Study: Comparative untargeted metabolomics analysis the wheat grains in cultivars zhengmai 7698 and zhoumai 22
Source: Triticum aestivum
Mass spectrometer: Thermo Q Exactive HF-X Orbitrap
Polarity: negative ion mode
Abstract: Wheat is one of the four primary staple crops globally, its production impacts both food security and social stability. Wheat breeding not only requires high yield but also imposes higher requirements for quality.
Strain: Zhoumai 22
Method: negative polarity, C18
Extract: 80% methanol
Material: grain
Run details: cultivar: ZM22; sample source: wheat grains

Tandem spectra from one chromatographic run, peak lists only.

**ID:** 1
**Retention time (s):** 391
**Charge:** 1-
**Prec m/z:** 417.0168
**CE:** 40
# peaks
92.9957 -- 200
108.9907 -- 99
116.9958 -- 90
152.9972 -- 111
178.9942 -- 125
190.9945 -- 91
216.9913 -- 102
221.0052 -- 105
228.9907 -- 110
240.9927 -- 354
248.9991 -- 107
252.9933 -- 276
266.9899 -- 168
268.9857 -- 141
271.0040 -- 108
273.0005 -- 238
278.9882 -- 100
288.9947 -- 283
290.9865 -- 658
300.9861 -- 217
302.9912 -- 117
306.9847 -- 91
308.9999 -- 257
313.0049 -- 105
316.9922 -- 374
326.9899 -- 141
328.9920 -- 302
331.0029 -- 101
336.9978 -- 549
348.9962 -- 166
349.2069 -- 293
352.9892 -- 90
356.9906 -- 736
370.0732 -- 454
376.9950 -- 902
397.0041 -- 999

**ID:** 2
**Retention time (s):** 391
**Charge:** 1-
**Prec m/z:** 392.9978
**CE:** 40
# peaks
68.9951 -- 96
92.9952 -- 67
96.9601 -- 54
100.0400 -- 54
112.9859 -- 106
173.0946 -- 122
214.7764 -- 68
216.9923 -- 108
224.9989 -- 53
225.1254 -- 66
226.9952 -- 82
228.9914 -- 65
240.9924 -- 127
256.9850 -- 72
264.9937 -- 295
266.9908 -- 165
268.9867 -- 53
276.9888 -- 137
278.9889 -- 69
285.0011 -- 112
288.9933 -- 53
292.9892 -- 217
300.9940 -- 76
302.9916 -- 127
304.9883 -- 68
306.9884 -- 129
312.9967 -- 301
324.9967 -- 87
325.2077 -- 117
326.9908 -- 52
332.9967 -- 360
347.1912 -- 53
352.9935 -- 509
373.0010 -- 510
375.2654 -- 286
393.0015 -- 999

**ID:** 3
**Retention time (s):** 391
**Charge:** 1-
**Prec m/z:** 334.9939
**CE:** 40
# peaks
108.9897 -- 116
116.9959 -- 70
132.9908 -- 67
138.0222 -- 305
139.0269 -- 54
154.9937 -- 59
166.9934 -- 51
170.9885 -- 82
178.9941 -- 116
190.9939 -- 59
192.9914 -- 44
198.9835 -- 79
199.0013 -- 44
216.0136 -- 53
216.0401 -- 130
216.9892 -- 150
218.9869 -- 122
226.9919 -- 182
228.9891 -- 341
231.0079 -- 43
236.9818 -- 66
240.9922 -- 56
244.9831 -- 131
247.0003 -- 134
248.9991 -- 85
264.9904 -- 143
266.9854 -- 546
274.9926 -- 190
286.9976 -- 67
294.9861 -- 487
300.9900 -- 64
306.9849 -- 42
314.9930 -- 728
316.1647 -- 69
317.1678 -- 53
334.9912 -- 999

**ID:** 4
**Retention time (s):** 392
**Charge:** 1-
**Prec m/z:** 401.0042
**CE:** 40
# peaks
112.9855 -- 116
116.9957 -- 90
140.9957 -- 75
154.9927 -- 73
178.9942 -- 99
190.9941 -- 70
214.1824 -- 548
214.9946 -- 72
216.9916 -- 129
226.9951 -- 101
228.9887 -- 171
247.1738 -- 116
248.9970 -- 66
252.9926 -- 156
264.9875 -- 229
266.9862 -- 165
272.9967 -- 72
276.9941 -- 115
280.9847 -- 78
285.0001 -- 79
290.9850 -- 205
292.9895 -- 180
294.9840 -- 106
300.9934 -- 490
312.9964 -- 157
314.9900 -- 109
315.1582 -- 415
316.9868 -- 64
320.9947 -- 359
332.9951 -- 72
333.1689 -- 461
340.9914 -- 816
352.9911 -- 129
360.9981 -- 556
381.0020 -- 620
401.0013 -- 999

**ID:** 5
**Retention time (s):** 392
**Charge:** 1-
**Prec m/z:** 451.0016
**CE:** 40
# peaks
92.9957 -- 222
110.9756 -- 245
116.9955 -- 128
178.9494 -- 131
178.9947 -- 171
202.9943 -- 123
206.9881 -- 152
214.9958 -- 191
216.9903 -- 129
226.9953 -- 207
228.9906 -- 137
240.9906 -- 172
247.0021 -- 326
264.9912 -- 187
267.0120 -- 154
276.9922 -- 237
278.9905 -- 318
287.0148 -- 225
300.9920 -- 509
302.9886 -- 178
306.9857 -- 279
307.0211 -- 171
314.9909 -- 280
322.9972 -- 176
326.9918 -- 363
330.9864 -- 211
340.9882 -- 212
342.9891 -- 452
346.9975 -- 286
350.9940 -- 610
362.9910 -- 188
366.9900 -- 129
370.9989 -- 687
390.9940 -- 999
411.0004 -- 846
430.9947 -- 956

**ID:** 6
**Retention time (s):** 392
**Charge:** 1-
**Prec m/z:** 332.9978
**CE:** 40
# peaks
112.9845 -- 21
121.0284 -- 24
122.0366 -- 40
123.0441 -- 24
136.0517 -- 26
178.9919 -- 36
216.9892 -- 68
217.1210 -- 26
219.1385 -- 28
221.1905 -- 53
226.9927 -- 33
228.9890 -- 31
244.9811 -- 51
247.1702 -- 300
248.9957 -- 31
252.9872 -- 62
264.9880 -- 114
265.1474 -- 29
266.9855 -- 101
272.9987 -- 59
284.9991 -- 37
289.1790 -- 155
292.9866 -- 118
301.0062 -- 24
312.9877 -- 149
315.1579 -- 999
332.9952 -- 237

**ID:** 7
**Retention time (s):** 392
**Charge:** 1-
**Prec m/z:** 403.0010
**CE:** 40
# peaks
92.9948 -- 60
116.9956 -- 74
178.9934 -- 50
190.9945 -- 54
202.9950 -- 58
214.9945 -- 62
215.0432 -- 366
216.9913 -- 73
226.9947 -- 95
228.9910 -- 84
238.9933 -- 66
247.0010 -- 78
254.9874 -- 57
256.9862 -- 48
262.9932 -- 64
264.9911 -- 72
266.9839 -- 179
274.9952 -- 146
276.9927 -- 102
278.9902 -- 119
283.0034 -- 133
286.9955 -- 52
295.0031 -- 65
296.9982 -- 64
298.9952 -- 93
301.0072 -- 94
302.9928 -- 167
314.9845 -- 299
316.9887 -- 125
322.9996 -- 155
329.2375 -- 45
334.9966 -- 105
342.9899 -- 353
362.9957 -- 472
382.9995 -- 334
403.0004 -- 999

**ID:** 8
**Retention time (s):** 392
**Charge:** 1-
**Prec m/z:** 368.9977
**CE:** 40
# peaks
92.9955 -- 79
116.9961 -- 70
136.9322 -- 61
154.9935 -- 46
164.9267 -- 199
166.9937 -- 63
174.9578 -- 103
176.9970 -- 52
178.9932 -- 54
200.9977 -- 43
202.9952 -- 50
204.9922 -- 88
215.0216 -- 103
215.0630 -- 79
216.9926 -- 112
232.9165 -- 66
232.9860 -- 63
240.9877 -- 155
252.9890 -- 225
254.9872 -- 51
260.9983 -- 46
264.9945 -- 78
268.9887 -- 153
272.9982 -- 49
278.9909 -- 96
280.9895 -- 156
282.9859 -- 92
288.9952 -- 372
298.9987 -- 69
300.9964 -- 202
308.9965 -- 368
320.9997 -- 97
328.9919 -- 739
340.9918 -- 85
348.9987 -- 647
369.0004 -- 999

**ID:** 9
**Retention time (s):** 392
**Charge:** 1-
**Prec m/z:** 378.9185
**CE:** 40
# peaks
99.0807 -- 21
118.9650 -- 49
139.1118 -- 39
146.9603 -- 490
171.1019 -- 124
174.9555 -- 999
202.9927 -- 22
215.2171 -- 26
215.2435 -- 63
225.1490 -- 31
240.9891 -- 32
242.9435 -- 260
250.9932 -- 32
252.9883 -- 43
268.9828 -- 34
270.9973 -- 25
272.9947 -- 23
288.9890 -- 30
290.9856 -- 159
293.2124 -- 161
298.9906 -- 40
310.2092 -- 28
310.9923 -- 28
311.2231 -- 483
315.1944 -- 118
318.9781 -- 141
333.2050 -- 76
338.9844 -- 163
358.9910 -- 150

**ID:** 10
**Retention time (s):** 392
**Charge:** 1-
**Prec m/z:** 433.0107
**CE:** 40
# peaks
92.9953 -- 92
152.9960 -- 101
178.9940 -- 90
215.1750 -- 487
216.9906 -- 92
228.9923 -- 138
238.9957 -- 75
240.9889 -- 215
256.9880 -- 128
260.9987 -- 69
264.9935 -- 139
266.9881 -- 80
268.9875 -- 114
276.9943 -- 181
278.9901 -- 132
285.0032 -- 71
288.9954 -- 166
292.9859 -- 78
297.0012 -- 81
300.9764 -- 103
301.0131 -- 98
302.9908 -- 144
304.9917 -- 148
306.9861 -- 162
308.9998 -- 98
312.9964 -- 169
324.9971 -- 162
326.9938 -- 184
329.0083 -- 69
333.0020 -- 178
352.9940 -- 415
364.9903 -- 125
372.9999 -- 494
392.9970 -- 500
413.0063 -- 368
433.0103 -- 999

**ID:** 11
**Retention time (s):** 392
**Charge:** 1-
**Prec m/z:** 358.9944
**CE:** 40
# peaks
59.0126 -- 186
83.0496 -- 71
92.9954 -- 59
95.0491 -- 440
97.0654 -- 46
116.9958 -- 47
133.0650 -- 90
135.1179 -- 38
150.0566 -- 54
182.9889 -- 39
202.9944 -- 69
209.1291 -- 999
215.1528 -- 201
221.1294 -- 388
222.9998 -- 39
230.9892 -- 51
232.9844 -- 38
240.9917 -- 68
243.1775 -- 55
245.1909 -- 317
250.9925 -- 146
252.9880 -- 99
254.9887 -- 55
259.0022 -- 53
268.9881 -- 51
271.0007 -- 81
278.9889 -- 62
279.0148 -- 46
290.9844 -- 321
298.9982 -- 126
299.2594 -- 37
300.9791 -- 42
310.9955 -- 44
314.2821 -- 48
318.9874 -- 324
338.9947 -- 362

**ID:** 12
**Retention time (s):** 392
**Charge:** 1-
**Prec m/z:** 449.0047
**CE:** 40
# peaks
66.9608 -- 65
68.9948 -- 64
108.9905 -- 73
112.9854 -- 76
146.9880 -- 68
154.9949 -- 71
174.9560 -- 81
204.9901 -- 83
215.9994 -- 563
216.9905 -- 64
228.9907 -- 89
240.9910 -- 69
252.9925 -- 149
260.9980 -- 96
264.9931 -- 221
278.9886 -- 67
284.9987 -- 72
290.9878 -- 110
292.9871 -- 85
300.9977 -- 268
302.9914 -- 213
305.0038 -- 152
314.9883 -- 88
320.9994 -- 146
325.0096 -- 80
328.9890 -- 96
340.9889 -- 161
342.9830 -- 72
348.9948 -- 150
360.9976 -- 81
368.9940 -- 251
380.9857 -- 104
388.9952 -- 315
408.9920 -- 426
428.9956 -- 487
449.0084 -- 999

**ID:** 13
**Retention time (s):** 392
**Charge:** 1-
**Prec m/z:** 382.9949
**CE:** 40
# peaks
92.9950 -- 128
110.9748 -- 328
116.9960 -- 169
140.9965 -- 106
166.9929 -- 103
178.9495 -- 140
178.9646 -- 171
178.9937 -- 151
190.9942 -- 196
214.8626 -- 310
214.9013 -- 104
214.9944 -- 135
216.9911 -- 120
226.9955 -- 233
228.9890 -- 324
238.9943 -- 110
247.0017 -- 200
252.9913 -- 108
254.9876 -- 104
256.9851 -- 346
259.0019 -- 130
262.9969 -- 230
266.9895 -- 362
274.9982 -- 270
276.9925 -- 161
278.9900 -- 210
283.0013 -- 393
295.0038 -- 113
298.9950 -- 115
302.9920 -- 829
314.9919 -- 589
316.9883 -- 186
322.9957 -- 788
334.9982 -- 127
342.9917 -- 823
363.0025 -- 999

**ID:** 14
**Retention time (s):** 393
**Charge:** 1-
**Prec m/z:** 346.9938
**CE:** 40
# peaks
92.9950 -- 66
112.9853 -- 52
116.9959 -- 96
140.9971 -- 59
182.9883 -- 58
190.9950 -- 98
192.9910 -- 50
194.9898 -- 59
202.9945 -- 80
211.0010 -- 79
215.0931 -- 400
215.1187 -- 52
216.9915 -- 69
218.9890 -- 74
223.0013 -- 108
228.9907 -- 75
230.9877 -- 54
232.9868 -- 52
238.9924 -- 180
240.9886 -- 531
247.0008 -- 71
256.9884 -- 103
258.9977 -- 161
260.9979 -- 84
266.9924 -- 154
276.9941 -- 129
278.9908 -- 477
280.9861 -- 63
286.9992 -- 221
290.9893 -- 71
298.9983 -- 156
300.9892 -- 124
306.9877 -- 999
307.0225 -- 80
318.9860 -- 81
326.9943 -- 958

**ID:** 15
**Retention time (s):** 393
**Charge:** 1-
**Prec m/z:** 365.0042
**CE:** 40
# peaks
92.9952 -- 166
112.9849 -- 80
116.9947 -- 106
160.9762 -- 110
178.9940 -- 130
190.9939 -- 179
200.9984 -- 92
206.9894 -- 119
209.0035 -- 152
215.2472 -- 341
215.2738 -- 449
216.9918 -- 167
218.9879 -- 87
224.9975 -- 100
226.9955 -- 102
228.9881 -- 427
236.9969 -- 132
238.9956 -- 191
240.9920 -- 209
245.0050 -- 94
248.9974 -- 111
256.9873 -- 263
264.9926 -- 444
266.9860 -- 319
268.9868 -- 81
276.9874 -- 669
278.9853 -- 860
284.9972 -- 270
296.9967 -- 358
297.2112 -- 81
301.0002 -- 211
304.9937 -- 438
314.9898 -- 82
316.9892 -- 395
324.9984 -- 992
344.9908 -- 999

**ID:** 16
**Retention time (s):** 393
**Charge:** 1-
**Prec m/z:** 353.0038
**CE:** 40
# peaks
92.9955 -- 133
96.9600 -- 135
108.9904 -- 106
116.9960 -- 114
120.9619 -- 99
148.9568 -- 269
154.9929 -- 107
166.9924 -- 86
178.9940 -- 188
192.9908 -- 82
197.0034 -- 81
214.9946 -- 111
216.9464 -- 163
216.9886 -- 542
224.9988 -- 144
226.9954 -- 133
228.9893 -- 227
244.9844 -- 92
245.0079 -- 101
247.0020 -- 102
248.9998 -- 171
252.9910 -- 101
264.9882 -- 666
266.9860 -- 962
273.0002 -- 162
276.9917 -- 79
284.9972 -- 291
285.2079 -- 104
286.9950 -- 84
292.9898 -- 579
301.0065 -- 153
302.9897 -- 111
304.9902 -- 256
312.9969 -- 734
324.9944 -- 111
332.9946 -- 999

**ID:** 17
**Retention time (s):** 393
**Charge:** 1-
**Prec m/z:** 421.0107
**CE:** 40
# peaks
92.9956 -- 190
120.9620 -- 161
148.9561 -- 452
164.9975 -- 143
170.9884 -- 138
178.9942 -- 126
190.9942 -- 144
204.9915 -- 148
216.8097 -- 211
216.8364 -- 602
216.9447 -- 179
216.9921 -- 292
226.9951 -- 182
228.9907 -- 171
264.9902 -- 427
266.9906 -- 263
284.9355 -- 219
284.9980 -- 161
290.9911 -- 303
292.9871 -- 255
294.9836 -- 136
296.9999 -- 191
302.9891 -- 122
312.9969 -- 349
314.9865 -- 474
316.9913 -- 343
320.9938 -- 565
333.0015 -- 170
336.9920 -- 169
340.9940 -- 901
352.9922 -- 331
361.0029 -- 585
374.2513 -- 269
374.3140 -- 153
380.9964 -- 872
401.0049 -- 999

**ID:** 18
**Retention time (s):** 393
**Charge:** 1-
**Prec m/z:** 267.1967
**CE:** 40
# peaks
68.9952 -- 9
92.9954 -- 14
96.9594 -- 6
108.9906 -- 8
116.9948 -- 42
140.9948 -- 32
152.9970 -- 8
154.9930 -- 9
156.9921 -- 6
161.0025 -- 8
167.1457 -- 18
176.9975 -- 13
178.9925 -- 73
180.9917 -- 7
182.9893 -- 7
190.9951 -- 24
197.0059 -- 8
198.9987 -- 33
199.1357 -- 15
206.9870 -- 59
207.0076 -- 14
207.1767 -- 7
215.1899 -- 14
215.2152 -- 51
216.9890 -- 127
218.9900 -- 21
223.2096 -- 16
226.9926 -- 136
227.0143 -- 25
238.9969 -- 21
247.0005 -- 126
249.1885 -- 8
267.1968 -- 999

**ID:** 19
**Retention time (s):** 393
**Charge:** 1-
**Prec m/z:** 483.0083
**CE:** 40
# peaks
131.9577 -- 78
134.8935 -- 74
217.1029 -- 586
222.9999 -- 91
240.9927 -- 185
252.9903 -- 91
290.9905 -- 271
300.9961 -- 219
314.9918 -- 90
318.9848 -- 189
319.0216 -- 146
326.9907 -- 133
337.1703 -- 87
338.9885 -- 155
342.9894 -- 127
354.9873 -- 128
356.9877 -- 119
358.9988 -- 232
362.9926 -- 180
379.0010 -- 189
382.9992 -- 127
402.9951 -- 356
414.9948 -- 97
422.9996 -- 336
443.0040 -- 366
463.0100 -- 430
483.0132 -- 999

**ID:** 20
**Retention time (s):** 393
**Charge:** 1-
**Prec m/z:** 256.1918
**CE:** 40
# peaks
61.0411 -- 12
92.9952 -- 15
106.0907 -- 11
188.0047 -- 13
192.9911 -- 14
195.1748 -- 239
212.2045 -- 13
217.0678 -- 23
217.1072 -- 20
236.0062 -- 17
238.1840 -- 50
239.1650 -- 255
256.1917 -- 999

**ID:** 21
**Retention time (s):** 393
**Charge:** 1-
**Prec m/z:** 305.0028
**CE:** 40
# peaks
68.9952 -- 78
92.9957 -- 87
116.9959 -- 50
118.9651 -- 114
125.0974 -- 44
135.0807 -- 216
140.9961 -- 47
146.9603 -- 737
154.9935 -- 74
169.0087 -- 39
174.9554 -- 999
178.9919 -- 250
190.9946 -- 62
194.9882 -- 42
197.0036 -- 57
198.9999 -- 49
214.9948 -- 98
216.9887 -- 391
218.9877 -- 42
224.9995 -- 93
228.9898 -- 119
236.9989 -- 88
237.1503 -- 104
238.9953 -- 51
244.9875 -- 352
245.0091 -- 81
249.1498 -- 149
255.0105 -- 51
256.9879 -- 125
259.1316 -- 42
264.9939 -- 829
265.0241 -- 42
276.9930 -- 54
284.9964 -- 588
287.1658 -- 110
301.0071 -- 46

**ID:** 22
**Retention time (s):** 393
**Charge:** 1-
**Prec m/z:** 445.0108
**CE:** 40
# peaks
92.9956 -- 152
104.9536 -- 380
106.0099 -- 139
110.9753 -- 286
112.9844 -- 551
152.9987 -- 124
174.9566 -- 148
228.9916 -- 178
240.9314 -- 270
240.9906 -- 233
252.9903 -- 303
268.9860 -- 221
272.9965 -- 153
276.9902 -- 217
280.9871 -- 140
288.9927 -- 284
290.9902 -- 431
300.9868 -- 779
309.2115 -- 171
316.9878 -- 148
318.9845 -- 326
320.9973 -- 191
324.9916 -- 293
326.9932 -- 215
336.9925 -- 171
338.9948 -- 138
340.9853 -- 126
344.9971 -- 253
356.9904 -- 143
359.8867 -- 127
364.9935 -- 914
376.9858 -- 246
377.1978 -- 249
384.9968 -- 760
404.9989 -- 844
425.0063 -- 999

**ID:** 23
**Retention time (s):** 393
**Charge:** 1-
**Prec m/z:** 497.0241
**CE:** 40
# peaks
57.0467 -- 70
59.8901 -- 78
89.0237 -- 137
112.9848 -- 87
116.9952 -- 111
157.0127 -- 126
199.0006 -- 94
213.7545 -- 999
213.7807 -- 381
251.0389 -- 85
252.9896 -- 97
264.9929 -- 287
290.9884 -- 140
292.9893 -- 183
300.9936 -- 555
302.9893 -- 173
309.0005 -- 93
312.9942 -- 187
328.9911 -- 98
330.9843 -- 161
333.0006 -- 197
348.9962 -- 167
352.9974 -- 119
373.0027 -- 127
376.9910 -- 203
388.9891 -- 132
390.9913 -- 105
397.0005 -- 254
416.9909 -- 131
436.9949 -- 197
457.0105 -- 321
476.9976 -- 418

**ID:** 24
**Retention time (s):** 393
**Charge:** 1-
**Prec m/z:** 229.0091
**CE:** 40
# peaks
68.9951 -- 28
73.9700 -- 12
92.9274 -- 23
92.9947 -- 146
116.9871 -- 23
116.9959 -- 32
122.0246 -- 18
132.9818 -- 43
140.9967 -- 66
142.9920 -- 92
152.9966 -- 17
159.0073 -- 16
160.9774 -- 46
161.0010 -- 216
167.1434 -- 92
168.9921 -- 40
178.9914 -- 97
180.9915 -- 51
181.0101 -- 134
188.9965 -- 315
191.0728 -- 15
199.0206 -- 16
199.0668 -- 39
208.9848 -- 58
209.0030 -- 387
211.1336 -- 160
229.0125 -- 999

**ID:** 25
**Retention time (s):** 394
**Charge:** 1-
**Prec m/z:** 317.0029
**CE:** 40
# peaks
112.9845 -- 999
180.9725 -- 112
214.9721 -- 34
228.9882 -- 42
248.9563 -- 28
256.9817 -- 47
266.9859 -- 33
276.9874 -- 57
296.9895 -- 58

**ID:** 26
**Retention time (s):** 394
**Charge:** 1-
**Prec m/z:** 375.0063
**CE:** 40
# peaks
63.9613 -- 447
79.9562 -- 999
102.9558 -- 414
112.9848 -- 135
154.9937 -- 87
183.1388 -- 173
191.0743 -- 335
216.9925 -- 95
225.1248 -- 241
228.9890 -- 174
237.1276 -- 117
238.9350 -- 85
238.9963 -- 95
240.9887 -- 237
245.1911 -- 144
246.9990 -- 148
257.1188 -- 83
264.9891 -- 178
266.9912 -- 192
268.9893 -- 156
274.9934 -- 193
277.2202 -- 97
278.9907 -- 111
286.9999 -- 104
289.1810 -- 390
293.2177 -- 92
295.0060 -- 165
295.2274 -- 283
300.9734 -- 83
306.9877 -- 199
307.1920 -- 253
314.9933 -- 690
326.9938 -- 140
329.1740 -- 366
334.9897 -- 509
354.9937 -- 613

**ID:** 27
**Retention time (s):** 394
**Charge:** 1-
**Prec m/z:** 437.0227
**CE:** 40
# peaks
68.9951 -- 132
92.9955 -- 159
154.9929 -- 160
164.9282 -- 392
202.9932 -- 123
204.9913 -- 152
216.9925 -- 132
240.9920 -- 310
248.9998 -- 184
250.9946 -- 132
252.9921 -- 375
264.9926 -- 126
266.9896 -- 283
273.0002 -- 409
280.9863 -- 146
288.9942 -- 400
290.9843 -- 476
293.0064 -- 362
300.9899 -- 492
302.9909 -- 180
309.0000 -- 269
310.9949 -- 140
313.0139 -- 190
316.9879 -- 246
326.9927 -- 277
328.9883 -- 301
332.9784 -- 141
336.9911 -- 481
348.9917 -- 145
350.9937 -- 144
356.9888 -- 653
369.2318 -- 200
376.9942 -- 972
396.9992 -- 852
417.0005 -- 999
418.9615 -- 136

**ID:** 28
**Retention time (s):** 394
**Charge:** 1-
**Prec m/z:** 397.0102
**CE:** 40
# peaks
68.9947 -- 79
79.9562 -- 506
80.9644 -- 91
112.9848 -- 92
139.1129 -- 75
171.1021 -- 187
177.0605 -- 145
192.9306 -- 92
193.0843 -- 275
201.1143 -- 91
202.9945 -- 112
221.0051 -- 93
221.1186 -- 113
223.0968 -- 152
233.1178 -- 100
240.9882 -- 349
252.9917 -- 127
268.9882 -- 187
272.9981 -- 79
276.9918 -- 121
278.9890 -- 76
288.9886 -- 322
290.9853 -- 563
296.9979 -- 125
301.0058 -- 103
306.9850 -- 87
308.9971 -- 206
315.1975 -- 91
316.9928 -- 289
326.9913 -- 80
328.9908 -- 221
329.2332 -- 963
336.9984 -- 430
351.2159 -- 999
356.9885 -- 646
376.9948 -- 680

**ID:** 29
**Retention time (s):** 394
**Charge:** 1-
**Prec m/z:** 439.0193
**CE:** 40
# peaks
112.9853 -- 162
116.9956 -- 118
166.9259 -- 125
214.9949 -- 207
216.9904 -- 164
228.9921 -- 124
262.9966 -- 115
264.9934 -- 250
266.9875 -- 135
270.9996 -- 136
272.9974 -- 111
283.0023 -- 114
288.9920 -- 185
290.9912 -- 278
292.9874 -- 181
298.9953 -- 126
300.9948 -- 296
302.9902 -- 299
309.0002 -- 135
310.9974 -- 160
312.9936 -- 123
314.9950 -- 180
318.9967 -- 182
330.9861 -- 124
338.9946 -- 485
347.2303 -- 101
350.9922 -- 203
354.9903 -- 107
358.9888 -- 548
370.9946 -- 124
371.2477 -- 162
375.2705 -- 117
378.9926 -- 847
393.1639 -- 101
399.0015 -- 999
418.9948 -- 829

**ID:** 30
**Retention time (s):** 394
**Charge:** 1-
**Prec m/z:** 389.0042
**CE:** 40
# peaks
68.9949 -- 41
92.9954 -- 89
116.9956 -- 48
154.9930 -- 54
170.9883 -- 65
174.9567 -- 48
204.9919 -- 108
214.9952 -- 62
215.9587 -- 295
216.9909 -- 64
232.9846 -- 56
233.0072 -- 45
235.0017 -- 57
240.9926 -- 74
252.9930 -- 191
254.9876 -- 60
259.0030 -- 43
264.9936 -- 86
273.0006 -- 90
278.9902 -- 45
280.9887 -- 98
284.9980 -- 48
288.9956 -- 228
290.9892 -- 50
298.9955 -- 40
300.9958 -- 124
302.9917 -- 117
304.9894 -- 99
308.9959 -- 238
318.9831 -- 47
321.0011 -- 126
328.9932 -- 369
340.9915 -- 164
349.0012 -- 401
368.9963 -- 310
389.0025 -- 999

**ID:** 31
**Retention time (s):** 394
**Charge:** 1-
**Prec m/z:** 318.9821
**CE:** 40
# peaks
92.9955 -- 123
112.9847 -- 238
114.9898 -- 136
116.9945 -- 302
118.9923 -- 70
132.9904 -- 56
140.9956 -- 67
154.9916 -- 213
166.9935 -- 84
168.9880 -- 161
182.9886 -- 176
190.9946 -- 104
202.9922 -- 216
204.9889 -- 250
211.0006 -- 85
214.9942 -- 61
218.9899 -- 99
223.0018 -- 90
228.9896 -- 73
230.9897 -- 106
232.9834 -- 330
238.9922 -- 311
240.9901 -- 76
248.9984 -- 79
250.9923 -- 332
251.1293 -- 86
252.9918 -- 96
254.9897 -- 153
259.0003 -- 374
268.9861 -- 71
271.0051 -- 108
278.9905 -- 999
287.0970 -- 104
290.9853 -- 347
298.9930 -- 853
301.0004 -- 84

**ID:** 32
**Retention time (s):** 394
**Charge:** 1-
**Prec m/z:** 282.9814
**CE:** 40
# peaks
68.9948 -- 30
92.9944 -- 95
116.9945 -- 101
128.9959 -- 34
132.9911 -- 26
140.9969 -- 29
156.9907 -- 28
166.9917 -- 142
176.9971 -- 50
178.9941 -- 58
186.9986 -- 23
192.9917 -- 24
194.9872 -- 83
198.9997 -- 36
202.9934 -- 98
203.0132 -- 31
206.9881 -- 23
211.0419 -- 55
214.8568 -- 201
214.9920 -- 211
215.1649 -- 116
216.9890 -- 609
222.9820 -- 36
223.0019 -- 112
232.9854 -- 37
234.9983 -- 131
239.0380 -- 57
240.0446 -- 35
242.9903 -- 143
243.0118 -- 55
254.9846 -- 225
262.9977 -- 242
263.0244 -- 37
265.1809 -- 111
268.0416 -- 53
282.9855 -- 999

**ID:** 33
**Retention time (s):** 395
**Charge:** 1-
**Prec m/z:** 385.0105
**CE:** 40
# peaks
112.9846 -- 999
180.9725 -- 141
228.9891 -- 21
240.9888 -- 23
248.9606 -- 141
276.9883 -- 34
278.9851 -- 47
296.9945 -- 22
304.9903 -- 27
316.9886 -- 24
324.9967 -- 47
344.9905 -- 53
364.9946 -- 85

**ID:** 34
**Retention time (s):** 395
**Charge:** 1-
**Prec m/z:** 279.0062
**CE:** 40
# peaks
68.9950 -- 36
92.9955 -- 137
96.9590 -- 254
116.9960 -- 149
120.9620 -- 38
130.9925 -- 57
140.9965 -- 86
142.9957 -- 31
152.9957 -- 60
159.0674 -- 36
166.9936 -- 40
180.9912 -- 32
182.9883 -- 37
190.9926 -- 444
192.9892 -- 160
199.0010 -- 35
202.9946 -- 93
209.0036 -- 44
210.9989 -- 345
214.9596 -- 197
214.9863 -- 175
218.9874 -- 521
228.9911 -- 103
230.9681 -- 37
230.9853 -- 53
231.0070 -- 309
238.9930 -- 999
250.9950 -- 62
259.0002 -- 893

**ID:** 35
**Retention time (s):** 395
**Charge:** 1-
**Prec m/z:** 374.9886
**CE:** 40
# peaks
63.9612 -- 449
68.9951 -- 141
79.9562 -- 999
102.9556 -- 536
109.0656 -- 93
112.9843 -- 189
183.1386 -- 217
191.0743 -- 362
202.9949 -- 96
216.9923 -- 141
225.1239 -- 188
226.9926 -- 95
228.9921 -- 135
238.9351 -- 101
238.9957 -- 116
240.9891 -- 274
245.1909 -- 182
247.0024 -- 168
264.9931 -- 141
266.9907 -- 337
268.9886 -- 157
274.9928 -- 226
288.9948 -- 137
289.1813 -- 669
290.9904 -- 135
295.0036 -- 153
295.2277 -- 327
301.0016 -- 119
306.9872 -- 225
307.1908 -- 263
314.9926 -- 902
326.9941 -- 173
329.1730 -- 442
334.9962 -- 689
354.9932 -- 916
359.0173 -- 134

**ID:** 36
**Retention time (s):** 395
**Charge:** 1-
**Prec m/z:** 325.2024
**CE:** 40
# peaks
68.9950 -- 65
92.9954 -- 78
125.0970 -- 50
140.9964 -- 63
171.1015 -- 113
178.9944 -- 100
190.9945 -- 108
192.9917 -- 50
197.0039 -- 48
209.0048 -- 54
209.1208 -- 74
214.9920 -- 112
216.9885 -- 175
218.9896 -- 72
224.9982 -- 57
228.9890 -- 188
236.9974 -- 62
238.9958 -- 64
240.9918 -- 58
244.9870 -- 144
245.0090 -- 56
248.9986 -- 46
254.9903 -- 81
256.9879 -- 259
257.1791 -- 67
263.2058 -- 50
264.9934 -- 625
276.9890 -- 235
279.2004 -- 48
284.9984 -- 414
289.1841 -- 71
296.9990 -- 54
300.9989 -- 57
304.9900 -- 827
307.1914 -- 208
325.2030 -- 999

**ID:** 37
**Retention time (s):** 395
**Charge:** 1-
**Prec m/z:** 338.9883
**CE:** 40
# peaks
92.9956 -- 207
96.9599 -- 76
108.9901 -- 100
116.9962 -- 184
132.9912 -- 95
140.9963 -- 109
142.9929 -- 77
154.9936 -- 180
170.9883 -- 80
180.9913 -- 72
182.9894 -- 144
192.9922 -- 143
202.9926 -- 302
204.9914 -- 178
214.9945 -- 70
223.0011 -- 151
228.9917 -- 96
230.9901 -- 247
232.9873 -- 154
238.9916 -- 332
240.9923 -- 160
248.9995 -- 88
250.9928 -- 439
252.9894 -- 293
254.9891 -- 149
259.0019 -- 315
268.9886 -- 169
271.0044 -- 302
272.9966 -- 80
278.9916 -- 909
279.0166 -- 165
288.9954 -- 164
290.9912 -- 940
298.9920 -- 884
300.9875 -- 168
318.9886 -- 999

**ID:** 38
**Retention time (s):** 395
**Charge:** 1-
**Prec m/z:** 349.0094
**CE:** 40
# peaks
68.9950 -- 70
92.9953 -- 91
108.9911 -- 54
116.9961 -- 74
130.9929 -- 89
146.9880 -- 58
155.8051 -- 48
178.9939 -- 66
193.0856 -- 46
202.9948 -- 113
204.9908 -- 49
207.1022 -- 58
214.9957 -- 58
216.9914 -- 139
221.0036 -- 69
223.0015 -- 93
223.0982 -- 107
232.9860 -- 98
238.9960 -- 107
240.9928 -- 429
249.0000 -- 63
252.9924 -- 112
259.9912 -- 68
261.0002 -- 129
268.9891 -- 378
269.0504 -- 103
272.9983 -- 79
278.9908 -- 145
280.9913 -- 184
282.9849 -- 102
288.9955 -- 759
300.9920 -- 389
308.9528 -- 74
308.9968 -- 653
328.9923 -- 999
331.1941 -- 78

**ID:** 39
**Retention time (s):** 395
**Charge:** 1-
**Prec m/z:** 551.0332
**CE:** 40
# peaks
107.0045 -- 185
112.9851 -- 231
207.9738 -- 210
301.0010 -- 999
326.9925 -- 535
346.9953 -- 441
367.0041 -- 589
378.7253 -- 205
387.0079 -- 622
407.0184 -- 225
410.9958 -- 329
471.0133 -- 198
491.0026 -- 345
505.3471 -- 757
511.0157 -- 377
531.0127 -- 383

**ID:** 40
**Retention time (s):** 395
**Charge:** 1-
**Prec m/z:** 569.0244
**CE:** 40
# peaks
50.9416 -- 231
86.9857 -- 301
92.9956 -- 320
199.0020 -- 339
293.2319 -- 344
300.9857 -- 568
314.9899 -- 476
347.1875 -- 279
364.9846 -- 623
384.9934 -- 628
405.0027 -- 908
425.0072 -- 706
428.9951 -- 297
445.0127 -- 470
509.0131 -- 335
549.0286 -- 399
569.0193 -- 999
